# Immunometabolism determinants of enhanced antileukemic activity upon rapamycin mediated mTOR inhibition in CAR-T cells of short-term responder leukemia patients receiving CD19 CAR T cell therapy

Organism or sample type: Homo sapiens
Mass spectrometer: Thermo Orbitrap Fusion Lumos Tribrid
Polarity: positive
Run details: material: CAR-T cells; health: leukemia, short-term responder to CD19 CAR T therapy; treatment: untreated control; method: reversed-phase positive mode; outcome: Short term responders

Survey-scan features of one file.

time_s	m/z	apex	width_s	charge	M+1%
64	1127.4274	1.1e6	5	3	170
64	884.1647	1.1e6	2	-	-
64	1257.4101	9.9e5	4	-	-
64	1104.7681	9.5e5	3	-	-
64	1416.0466	8.9e5	4	-	-
64	975.1474	8.9e5	5	-	-
64	1297.2292	8.7e5	4	-	-
64	100.7582	8.0e5	5	-	-
64	1177.4120	7.4e5	4	-	-
64	1285.7319	7.0e5	5	-	-
65	1228.7413	2.2e6	4	1	56
65	923.3017	2.0e6	5	2	172
65	575.3773	1.9e6	5	2	80
65	1296.7281	1.9e6	5	-	-
65	1161.4353	1.9e6	5	-	-
65	1081.4363	1.8e6	4	-	-
65	957.2948	1.8e6	4	2	128
65	1144.4330	1.8e6	5	-	-
65	1026.1301	1.7e6	5	-	-
65	1270.7235	1.6e6	4	-	-
65	1213.2698	1.6e6	5	-	-
65	985.7965	1.5e6	4	-	-
65	1149.4232	1.5e6	4	-	-
65	1013.4494	1.5e6	4	-	-
65	1025.2808	1.5e6	4	2	159
65	1255.2503	1.4e6	4	2	84
65	1121.7688	1.4e6	4	-	-
65	1315.2508	1.4e6	4	-	-
65	617.3583	1.3e6	4	2	95
65	1398.7080	1.3e6	4	-	-
65	980.4713	1.3e6	5	-	-
65	1364.7142	1.3e6	4	1	67
65	1240.0723	1.2e6	4	-	-
65	1195.2488	1.2e6	5	2	120
65	1099.1087	1.2e6	3	3	107
65	1036.1121	1.2e6	5	-	-
65	934.8129	1.2e6	6	-	-
65	1161.2547	1.1e6	3	2	137
65	1370.7232	1.1e6	4	-	-
65	1190.0897	1.0e6	4	-	-
65	1059.4424	9.9e5	3	3	230
65	1167.0943	9.8e5	5	-	-
65	1116.7788	9.5e5	5	-	-
65	1122.1028	9.1e5	5	-	-
65	1323.2365	8.1e5	4	2	130
65	1162.1040	7.5e5	5	-	-
65	1006.7608	2.2e6	4	-	-
65	1059.2750	2.1e6	3	2	109
65	889.3077	2.0e6	4	2	107
65	821.3206	2.0e6	5	2	118
65	1032.7668	1.8e6	4	-	-
65	1168.7406	1.6e6	4	-	-
65	1066.7598	1.6e6	4	-	-
65	1127.2628	1.5e6	3	2	119
65	1100.7543	1.5e6	6	-	-
65	149.6127	1.5e6	5	-	-
65	149.6182	1.4e6	10	-	-
65	1150.0907	1.3e6	4	-	-
65	149.6064	1.3e6	8	-	-
65	940.1372	1.2e6	5	-	-
65	1059.1095	1.2e6	5	-	-
65	1202.7347	1.2e6	4	-	-
65	548.8694	1.2e6	4	-	-
65	795.3145	1.1e6	4	2	78
65	1013.7833	9.9e5	6	-	-
65	931.2873	7.2e5	4	2	140
66	651.3520	1.5e6	5	-	-
66	122.9245	1.9e6	4	-	-
66	106.9505	1.7e6	7	-	-
66	190.9120	1.4e6	4	-	-
66	731.4247	1.3e6	2	-	-
66	590.8498	1.1e6	5	-	-
66	181.0836	9.3e5	11	-	-
67	255.9782	2.0e6	2	-	-
67	512.8752	1.9e6	3	-	-
67	656.8371	1.7e6	2	-	-
67	178.2874	1.5e6	8	-	-
68	458.8615	2.1e6	4	-	-
68	390.8741	2.0e6	2	-	-
68	488.8725	2.0e6	2	-	-
68	315.0180	1.9e6	3	-	-
68	696.9601	1.9e6	2	-	-
68	384.8662	1.8e6	3	-	-
68	540.9329	1.6e6	3	-	-
68	222.0293	2.2e6	2	-	-
68	177.0247	2.1e6	2	-	-
68	185.9598	1.7e6	2	-	-
68	343.0252	9.7e5	2	-	-
68	171.9816	7.1e5	2	-	-
68	173.0784	6.3e5	2	-	-
69	359.0647	2.1e6	2	-	-
69	133.0607	2.0e6	2	-	-
69	620.9643	1.8e6	2	-	-
69	419.0029	1.8e6	2	-	-
69	310.0569	1.6e6	4	-	-
69	238.0453	1.6e6	2	-	-
69	462.9857	1.5e6	2	-	-
69	224.8860	1.3e6	2	-	-
69	156.0268	1.3e6	2	-	-
69	178.0087	1.1e6	3	-	-
